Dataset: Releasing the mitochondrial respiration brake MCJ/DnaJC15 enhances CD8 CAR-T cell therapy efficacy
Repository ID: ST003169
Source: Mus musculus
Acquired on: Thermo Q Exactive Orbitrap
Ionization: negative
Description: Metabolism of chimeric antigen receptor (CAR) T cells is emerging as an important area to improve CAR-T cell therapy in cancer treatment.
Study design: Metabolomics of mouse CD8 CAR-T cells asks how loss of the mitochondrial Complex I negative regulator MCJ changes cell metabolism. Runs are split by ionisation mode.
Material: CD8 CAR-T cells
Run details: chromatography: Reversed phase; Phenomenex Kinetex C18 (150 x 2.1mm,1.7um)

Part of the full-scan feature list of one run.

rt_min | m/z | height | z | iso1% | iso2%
2.70 | 451.325 | 8.3e4 | - | - | -
2.70 | 231.087 | 8.2e4 | - | - | -
2.70 | 589.146 | 7.8e4 | - | - | -
2.70 | 237.099 | 7.2e4 | - | - | -
2.70 | 759.501 | 7.1e4 | - | - | -
2.70 | 770.498 | 7.1e4 | - | - | -
2.70 | 561.438 | 6.7e4 | - | - | -
2.70 | 353.342 | 6.4e4 | - | - | -
2.70 | 857.518 | 5.5e4 | - | - | -
2.71 | 252.099 | 1.0e5 | - | - | -
2.71 | 923.532 | 8.1e4 | - | - | -
2.71 | 446.242 | 7.8e4 | - | - | -
2.71 | 915.544 | 6.8e4 | - | - | -
2.71 | 699.517 | 6.4e4 | - | - | -
2.71 | 199.098 | 1.1e5 | - | - | -
2.72 | 787.532 | 1.2e5 | - | - | -
2.72 | 223.098 | 7.5e4 | - | - | -
2.72 | 904.513 | 7.3e4 | - | - | -
2.72 | 207.012 | 7.1e4 | - | - | -
2.72 | 131.035 | 7.1e4 | - | - | -
2.72 | 929.558 | 6.5e4 | - | - | -
2.72 | 811.496 | 5.5e4 | - | - | -
2.72 | 202.970 | 7.2e4 | - | - | -
2.72 | 273.207 | 6.0e4 | - | - | -
2.72 | 70.946 | 5.8e4 | - | - | -
2.73 | 167.035 | 6.8e4 | - | - | -
2.73 | 701.594 | 4.6e5 | 1 | 52 | 10
2.73 | 303.233 | 3.3e5 | 1 | 19 | -
2.73 | 429.108 | 1.6e5 | - | - | -
2.73 | 93.824 | 1.1e5 | - | - | -
2.73 | 369.268 | 1.0e5 | - | - | -
2.73 | 721.147 | 1.0e5 | - | - | -
2.73 | 469.283 | 8.7e4 | - | - | -
2.73 | 352.206 | 8.1e4 | - | - | -
2.73 | 445.336 | 7.8e4 | - | - | -
2.73 | 585.352 | 7.7e4 | - | - | -
2.73 | 155.071 | 6.6e4 | - | - | -
2.73 | 171.048 | 5.7e4 | - | - | -
2.74 | 221.082 | 2.5e5 | - | - | -
2.74 | 207.106 | 1.5e5 | - | - | -
2.74 | 697.357 | 1.5e5 | - | - | -
2.74 | 306.135 | 1.0e5 | - | - | -
2.74 | 309.205 | 1.0e5 | - | - | -
2.74 | 920.551 | 7.9e4 | - | - | -
2.74 | 839.527 | 7.7e4 | - | - | -
2.74 | 253.145 | 6.2e4 | - | - | -
2.74 | 679.547 | 6.1e4 | - | - | -
2.74 | 844.607 | 5.8e4 | - | - | -
2.74 | 86.000 | 9.4e4 | - | - | -
2.74 | 145.087 | 7.6e4 | - | - | -
2.74 | 111.045 | 7.5e4 | - | - | -
2.74 | 633.528 | 6.7e4 | - | - | -
2.74 | 167.071 | 5.8e4 | - | - | -
2.74 | 213.077 | 5.5e4 | - | - | -
2.74 | 814.523 | 7.6e4 | - | - | -
2.74 | 116.035 | 7.5e4 | - | - | -
2.74 | 273.098 | 7.3e4 | - | - | -
2.74 | 181.051 | 7.3e4 | - | - | -
2.74 | 687.578 | 6.4e4 | - | - | -
2.74 | 678.552 | 5.6e4 | - | - | -
2.75 | 257.176 | 8.4e4 | - | - | -
2.75 | 78.986 | 6.1e4 | - | - | -
2.75 | 194.906 | 5.9e4 | - | - | -
2.75 | 666.399 | 5.7e4 | - | - | -
2.75 | 185.118 | 9.6e4 | - | - | -
2.75 | 339.327 | 6.0e4 | - | - | -
2.76 | 141.019 | 1.4e5 | - | - | -
2.76 | 719.149 | 9.3e4 | - | - | -
2.76 | 855.522 | 6.5e4 | - | - | -
2.76 | 831.522 | 6.2e4 | - | - | -
2.76 | 171.066 | 9.6e4 | - | - | -
2.76 | 175.080 | 6.8e4 | - | - | -
2.76 | 229.108 | 6.6e4 | - | - | -
2.76 | 147.066 | 5.7e4 | - | - | -
2.77 | 103.004 | 1.2e5 | - | - | -
2.77 | 145.051 | 1.0e5 | - | - | -
2.77 | 341.196 | 6.7e4 | - | - | -
2.77 | 134.897 | 6.2e4 | - | - | -
2.77 | 160.937 | 6.1e4 | - | - | -
2.77 | 151.040 | 8.5e4 | - | - | -
2.77 | 283.068 | 8.0e4 | - | - | -
2.77 | 698.361 | 7.8e4 | - | - | -
2.77 | 431.320 | 7.7e4 | - | - | -
2.77 | 817.580 | 7.6e4 | - | - | -
2.77 | 811.496 | 5.9e4 | - | - | -
2.78 | 375.277 | 1.8e5 | - | - | -
2.78 | 394.332 | 2.4e5 | - | - | -
2.78 | 199.134 | 8.1e4 | - | - | -
2.78 | 501.398 | 6.5e4 | - | - | -
2.78 | 564.331 | 6.5e4 | - | - | -
2.78 | 457.317 | 6.1e4 | - | - | -
2.78 | 301.217 | 5.9e4 | - | - | -
2.78 | 906.565 | 5.6e4 | - | - | -
2.78 | 716.524 | 5.6e4 | - | - | -
2.78 | 727.609 | 1.4e5 | 1 | 64 | -
2.78 | 167.035 | 7.9e4 | - | - | -
2.78 | 352.206 | 7.3e4 | - | - | -
2.78 | 219.088 | 6.7e4 | - | - | -
2.78 | 882.511 | 6.5e4 | - | - | -
2.78 | 281.139 | 6.2e4 | - | - | -
2.78 | 593.122 | 6.2e4 | - | - | -
2.79 | 279.164 | 8.5e4 | - | - | -
2.79 | 538.377 | 7.5e4 | - | - | -
2.79 | 930.570 | 6.2e4 | - | - | -
2.79 | 102.957 | 5.9e4 | - | - | -
2.79 | 487.419 | 5.5e4 | - | - | -
2.79 | 700.528 | 7.1e4 | - | - | -
2.80 | 375.309 | 1.9e5 | - | - | -
2.80 | 375.278 | 1.6e5 | - | - | -
2.80 | 79.030 | 9.0e4 | - | - | -
2.80 | 397.332 | 6.3e4 | - | - | -
2.80 | 373.297 | 5.6e4 | - | - | -
2.80 | 93.824 | 8.6e4 | - | - | -
2.80 | 628.339 | 8.0e4 | - | - | -
2.80 | 405.304 | 7.3e4 | - | - | -
2.80 | 795.501 | 7.2e4 | - | - | -
2.80 | 747.566 | 6.8e4 | - | - | -
2.80 | 97.066 | 6.4e4 | - | - | -
2.80 | 273.134 | 6.4e4 | - | - | -
2.80 | 160.937 | 6.3e4 | - | - | -
2.80 | 227.093 | 5.8e4 | - | - | -
2.80 | 627.539 | 5.5e4 | - | - | -
2.81 | 395.336 | 7.4e4 | - | - | -
2.81 | 923.533 | 5.7e4 | - | - | -
2.81 | 441.304 | 8.4e4 | - | - | -
2.82 | 126.965 | 5.8e5 | - | - | -
2.82 | 116.926 | 3.1e5 | - | - | -
2.82 | 83.025 | 8.9e4 | - | - | -
2.82 | 138.020 | 8.7e4 | - | - | -
2.82 | 153.869 | 6.1e4 | - | - | -
2.82 | 281.139 | 5.8e4 | - | - | -
2.82 | 66.010 | 1.1e5 | - | - | -
2.82 | 242.176 | 6.2e4 | - | - | -
2.82 | 785.670 | 6.2e4 | - | - | -
2.82 | 78.986 | 5.8e4 | - | - | -
2.82 | 514.359 | 5.6e4 | - | - | -
2.83 | 639.371 | 6.2e4 | - | - | -
2.83 | 375.309 | 1.7e5 | - | - | -
2.83 | 207.106 | 1.4e5 | - | - | -
2.83 | 347.094 | 5.6e4 | - | - | -
2.83 | 279.233 | 4.3e5 | - | - | -
2.84 | 609.528 | 1.8e5 | 1 | 43 | -
2.84 | 411.348 | 1.5e5 | - | - | -
2.84 | 807.501 | 8.3e4 | - | - | -
2.84 | 237.098 | 7.7e4 | - | - | -
2.84 | 223.098 | 7.1e4 | - | - | -
2.84 | 223.134 | 6.8e4 | - | - | -
2.84 | 187.134 | 5.6e4 | - | - | -
2.84 | 192.083 | 1.3e5 | - | - | -
2.84 | 561.438 | 6.9e4 | - | - | -
2.84 | 522.391 | 5.8e4 | - | - | -
2.84 | 199.090 | 5.7e4 | - | - | -
2.85 | 248.582 | 2.1e5 | - | - | -
2.85 | 280.236 | 1.1e5 | - | - | -
2.85 | 585.352 | 8.1e4 | - | - | -
2.85 | 837.511 | 6.3e4 | - | - | -
2.85 | 389.294 | 5.2e5 | - | - | -
2.85 | 375.309 | 2.1e5 | - | - | -
2.85 | 536.406 | 1.1e5 | - | - | -
2.85 | 83.025 | 9.9e4 | - | - | -
2.85 | 365.280 | 9.7e4 | - | - | -
2.85 | 160.937 | 9.2e4 | - | - | -
2.85 | 140.986 | 8.0e4 | - | - | -
2.85 | 99.045 | 7.9e4 | - | - | -
2.85 | 727.548 | 7.5e4 | - | - | -
2.85 | 624.352 | 7.1e4 | - | - | -
2.85 | 469.283 | 6.6e4 | - | - | -
2.85 | 199.061 | 5.7e4 | - | - | -
2.85 | 169.051 | 5.6e4 | - | - | -
2.86 | 369.267 | 1.0e5 | - | - | -
2.86 | 227.015 | 8.7e4 | - | - | -
2.86 | 814.523 | 7.6e4 | - | - | -
2.86 | 193.123 | 6.7e4 | - | - | -
2.86 | 265.145 | 6.1e4 | - | - | -
2.86 | 831.523 | 5.8e4 | - | - | -
2.86 | 127.076 | 5.6e4 | - | - | -
2.86 | 321.211 | 5.4e4 | - | - | -
2.86 | 97.328 | 1.8e5 | - | - | -
2.86 | 355.089 | 8.6e4 | - | - | -
2.86 | 747.566 | 7.3e4 | - | - | -
2.86 | 802.503 | 6.5e4 | - | - | -
2.86 | 153.092 | 5.9e4 | - | - | -
2.86 | 813.512 | 5.9e4 | - | - | -
2.86 | 666.399 | 5.9e4 | - | - | -
2.86 | 429.108 | 5.8e4 | - | - | -
2.87 | 375.277 | 1.8e5 | - | - | -
2.87 | 367.244 | 8.8e4 | - | - | -
2.87 | 369.267 | 7.0e4 | - | - | -
2.87 | 920.550 | 6.2e4 | - | - | -
2.87 | 313.239 | 5.8e4 | - | - | -
2.87 | 389.292 | 5.2e5 | - | - | -
2.87 | 173.082 | 1.3e5 | - | - | -
2.87 | 445.371 | 7.0e4 | - | - | -
2.87 | 153.869 | 5.9e4 | - | - | -
2.87 | 187.134 | 6.8e4 | - | - | -
2.87 | 183.066 | 6.5e4 | - | - | -
2.88 | 180.034 | 3.0e5 | - | - | -
2.88 | 365.246 | 2.0e5 | - | - | -
2.88 | 259.119 | 9.9e4 | - | - | -
2.88 | 75.009 | 9.7e4 | - | - | -
2.88 | 419.320 | 8.0e4 | - | - | -
2.88 | 725.533 | 6.4e4 | - | - | -
2.88 | 231.087 | 6.2e4 | - | - | -
2.88 | 214.859 | 6.0e4 | - | - | -
2.88 | 335.236 | 5.8e4 | - | - | -
2.88 | 72.943 | 5.7e4 | - | - | -
2.88 | 151.040 | 5.7e4 | - | - | -
2.88 | 390.295 | 9.1e4 | - | - | -
2.88 | 261.985 | 7.6e4 | - | - | -
2.88 | 124.007 | 6.0e4 | - | - | -
2.88 | 883.534 | 5.5e4 | - | - | -
2.89 | 207.106 | 1.6e5 | - | - | -
2.89 | 679.547 | 7.0e4 | - | - | -
2.89 | 767.542 | 5.6e4 | - | - | -
2.90 | 166.994 | 3.0e5 | - | - | -
2.90 | 375.309 | 1.7e5 | - | - | -
2.90 | 227.129 | 8.1e4 | - | - | -
2.90 | 451.325 | 7.5e4 | - | - | -
2.90 | 116.035 | 6.3e4 | - | - | -
2.91 | 751.547 | 9.1e4 | - | - | -
2.91 | 93.824 | 7.6e4 | - | - | -
2.91 | 718.430 | 6.6e4 | - | - | -
2.91 | 442.266 | 6.1e4 | - | - | -
2.91 | 433.334 | 5.5e4 | - | - | -
2.91 | 715.610 | 1.0e5 | - | - | -
2.91 | 249.153 | 8.2e4 | - | - | -
2.91 | 837.511 | 7.0e4 | - | - | -
2.91 | 145.087 | 6.4e4 | - | - | -
2.91 | 937.549 | 5.9e4 | - | - | -
2.92 | 785.670 | 8.0e4 | - | - | -
2.92 | 641.295 | 7.7e4 | - | - | -
2.92 | 716.613 | 7.5e4 | - | - | -
2.92 | 137.036 | 6.9e4 | - | - | -
2.92 | 352.207 | 6.9e4 | - | - | -
2.92 | 655.456 | 6.9e4 | - | - | -
2.92 | 545.406 | 6.4e4 | - | - | -
2.92 | 446.171 | 6.1e4 | - | - | -
2.92 | 263.129 | 6.1e4 | - | - | -
2.92 | 747.565 | 5.5e4 | - | - | -
2.92 | 547.422 | 9.2e4 | - | - | -
2.92 | 277.145 | 7.9e4 | - | - | -
2.92 | 886.552 | 7.6e4 | - | - | -
2.92 | 512.290 | 6.0e4 | - | - | -
2.92 | 119.933 | 5.7e4 | - | - | -
2.92 | 680.414 | 5.5e4 | - | - | -
2.92 | 340.203 | 2.1e5 | - | - | -
2.92 | 97.328 | 1.8e5 | - | - | -
2.92 | 723.516 | 1.1e5 | - | - | -
2.92 | 168.989 | 1.1e5 | - | - | -
2.92 | 389.335 | 8.4e4 | - | - | -
2.92 | 155.035 | 7.6e4 | - | - | -
2.92 | 820.513 | 7.6e4 | - | - | -
2.92 | 700.529 | 7.5e4 | - | - | -
2.92 | 704.414 | 7.0e4 | - | - | -
2.92 | 139.007 | 6.2e4 | - | - | -
2.93 | 237.099 | 8.0e4 | - | - | -
2.93 | 771.500 | 5.7e4 | - | - | -
2.93 | 248.973 | 5.9e4 | - | - | -
2.93 | 139.040 | 5.8e4 | - | - | -
2.94 | 249.078 | 1.3e5 | - | - | -
2.94 | 807.501 | 6.3e4 | - | - | -
2.94 | 199.170 | 5.6e4 | - | - | -
2.94 | 771.519 | 9.0e4 | - | - | -
2.94 | 223.098 | 8.2e4 | - | - | -
2.94 | 838.552 | 5.9e4 | - | - | -
2.94 | 167.071 | 5.6e4 | - | - | -
2.95 | 160.937 | 8.5e4 | - | - | -
2.95 | 199.090 | 6.2e4 | - | - | -
2.95 | 273.134 | 5.5e4 | - | - | -
2.95 | 155.071 | 5.5e4 | - | - | -
2.96 | 381.338 | 9.7e4 | - | - | -
2.96 | 292.203 | 7.9e4 | - | - | -
2.96 | 245.103 | 5.9e4 | - | - | -
2.96 | 916.555 | 5.8e4 | - | - | -
2.96 | 73.029 | 5.5e4 | - | - | -
2.96 | 267.233 | 2.8e5 | 1 | 22 | -
2.96 | 792.531 | 5.9e4 | - | - | -
2.96 | 375.309 | 1.4e5 | - | - | -
2.96 | 131.071 | 1.4e5 | - | - | -
2.96 | 595.370 | 6.7e4 | - | - | -
2.96 | 393.312 | 5.7e4 | - | - | -
2.96 | 641.295 | 5.5e4 | - | - | -
2.97 | 83.025 | 3.4e5 | - | - | -
2.97 | 399.097 | 1.6e5 | - | - | -
2.97 | 881.515 | 1.1e5 | - | - | -
2.97 | 369.268 | 1.0e5 | - | - | -
2.97 | 160.937 | 9.5e4 | - | - | -
2.97 | 466.310 | 5.6e4 | - | - | -
2.98 | 185.028 | 1.1e5 | - | - | -
2.98 | 784.513 | 7.3e4 | - | - | -
2.98 | 906.564 | 7.2e4 | - | - | -
2.98 | 343.089 | 6.4e4 | - | - | -
2.98 | 207.012 | 6.0e4 | - | - | -
2.98 | 503.127 | 5.9e4 | - | - | -
2.98 | 375.278 | 1.4e5 | - | - | -
2.98 | 389.285 | 1.1e5 | - | - | -
2.98 | 561.438 | 7.2e4 | - | - | -
2.98 | 817.579 | 6.3e4 | - | - | -
2.98 | 525.201 | 6.0e4 | - | - | -
2.98 | 231.087 | 5.6e4 | - | - | -
2.99 | 126.965 | 5.1e5 | - | - | -
2.99 | 445.371 | 9.9e4 | - | - | -
2.99 | 844.607 | 7.3e4 | - | - | -
2.99 | 151.040 | 6.9e4 | - | - | -
2.99 | 361.278 | 6.6e4 | - | - | -
2.99 | 811.496 | 5.6e4 | - | - | -
2.99 | 193.123 | 5.5e4 | - | - | -
2.99 | 389.294 | 3.6e5 | - | - | -
2.99 | 117.933 | 9.3e4 | - | - | -
2.99 | 702.597 | 6.1e4 | - | - | -
2.99 | 153.092 | 5.7e4 | - | - | -
2.99 | 199.061 | 5.7e4 | - | - | -
3.00 | 325.079 | 5.5e5 | - | - | -
3.00 | 87.009 | 3.9e5 | - | - | -
3.00 | 395.293 | 1.4e5 | - | - | -
3.00 | 93.824 | 6.9e4 | - | - | -
3.00 | 321.211 | 6.7e4 | - | - | -
3.00 | 446.242 | 5.8e4 | - | - | -
3.00 | 381.260 | 5.8e4 | - | - | -
3.00 | 72.943 | 5.6e4 | - | - | -
3.00 | 729.625 | 5.5e4 | - | - | -
3.00 | 251.060 | 9.9e4 | - | - | -
3.00 | 273.098 | 7.1e4 | - | - | -
3.00 | 98.025 | 7.0e4 | - | - | -
3.00 | 907.532 | 6.8e4 | - | - | -
3.00 | 831.522 | 5.6e4 | - | - | -
3.01 | 485.271 | 4.1e5 | - | - | -
3.01 | 628.339 | 8.3e4 | - | - | -
3.01 | 113.061 | 7.9e4 | - | - | -
3.01 | 654.461 | 7.5e4 | - | - | -
3.01 | 140.986 | 6.4e4 | - | - | -
3.01 | 137.941 | 1.2e5 | - | - | -
3.01 | 668.508 | 7.5e4 | - | - | -
3.01 | 327.076 | 7.4e4 | - | - | -
3.01 | 145.087 | 6.3e4 | - | - | -
3.01 | 341.196 | 6.0e4 | - | - | -
3.01 | 367.269 | 2.7e5 | - | - | -
3.01 | 160.937 | 1.1e5 | - | - | -
3.01 | 337.206 | 6.5e4 | - | - | -
3.01 | 248.973 | 6.2e4 | - | - | -
3.01 | 393.313 | 6.0e4 | - | - | -
3.01 | 716.524 | 5.9e4 | - | - | -
3.01 | 445.336 | 5.8e4 | - | - | -
3.01 | 538.377 | 5.7e4 | - | - | -
3.01 | 155.071 | 5.6e4 | - | - | -
3.02 | 222.121 | 5.9e4 | - | - | -
3.02 | 597.529 | 8.6e4 | - | - | -
3.02 | 134.897 | 8.0e4 | - | - | -
3.02 | 819.500 | 6.8e4 | - | - | -
3.02 | 183.066 | 6.7e4 | - | - | -
3.02 | 882.509 | 5.9e4 | - | - | -
3.02 | 173.118 | 5.8e4 | - | - | -
3.03 | 339.327 | 3.9e5 | - | - | -
3.03 | 669.622 | 1.4e5 | 1 | 35 | -
3.03 | 303.233 | 1.3e5 | - | - | -
3.03 | 854.518 | 7.3e4 | - | - | -
3.03 | 820.514 | 5.7e4 | - | - | -
3.03 | 326.078 | 9.8e4 | - | - | -
3.03 | 265.145 | 6.3e4 | - | - | -
3.03 | 153.092 | 5.6e4 | - | - | -
3.04 | 365.280 | 8.4e4 | - | - | -
3.04 | 110.976 | 1.1e5 | - | - | -
3.04 | 341.270 | 6.4e4 | - | - | -
3.04 | 393.278 | 5.8e4 | - | - | -
3.05 | 595.120 | 1.1e5 | - | - | -
3.05 | 141.019 | 8.9e4 | - | - | -
3.05 | 78.919 | 4.7e5 | - | - | -
3.05 | 747.169 | 6.9e4 | - | - | -
3.05 | 97.328 | 1.3e5 | - | - | -
3.05 | 375.309 | 9.8e4 | - | - | -
3.05 | 117.933 | 8.9e4 | - | - | -
3.05 | 283.068 | 7.6e4 | - | - | -
3.05 | 207.012 | 6.8e4 | - | - | -
3.05 | 167.035 | 5.9e4 | - | - | -
3.06 | 389.294 | 3.0e5 | - | - | -
3.06 | 389.296 | 2.4e5 | - | - | -
3.06 | 366.222 | 1.8e5 | - | - | -
3.06 | 771.500 | 6.9e4 | - | - | -
3.06 | 361.278 | 5.5e4 | - | - | -
3.06 | 99.926 | 2.2e5 | - | - | -
3.06 | 352.207 | 1.0e5 | - | - | -
3.06 | 641.591 | 6.2e4 | - | - | -
3.06 | 155.071 | 5.9e4 | - | - | -
3.07 | 720.150 | 1.9e5 | - | - | -
3.07 | 340.330 | 1.1e5 | - | - | -
3.07 | 365.279 | 8.0e4 | - | - | -
3.07 | 78.986 | 7.1e4 | - | - | -
3.07 | 684.173 | 7.2e4 | - | - | -
3.07 | 257.176 | 5.9e4 | - | - | -
3.08 | 118.933 | 4.3e5 | - | - | -
3.09 | 746.168 | 1.0e5 | - | - | -
3.09 | 337.206 | 5.8e4 | - | - | -
3.09 | 80.917 | 4.7e5 | - | - | -
3.09 | 291.200 | 4.7e5 | - | - | -
3.09 | 719.149 | 3.5e5 | - | - | -
3.09 | 593.122 | 3.2e5 | 1 | 56 | -
3.09 | 311.296 | 2.8e5 | - | - | -
3.09 | 365.343 | 2.7e5 | - | - | -
3.09 | 721.146 | 2.6e5 | 1 | 53 | 32
3.09 | 97.328 | 1.4e5 | - | - | -
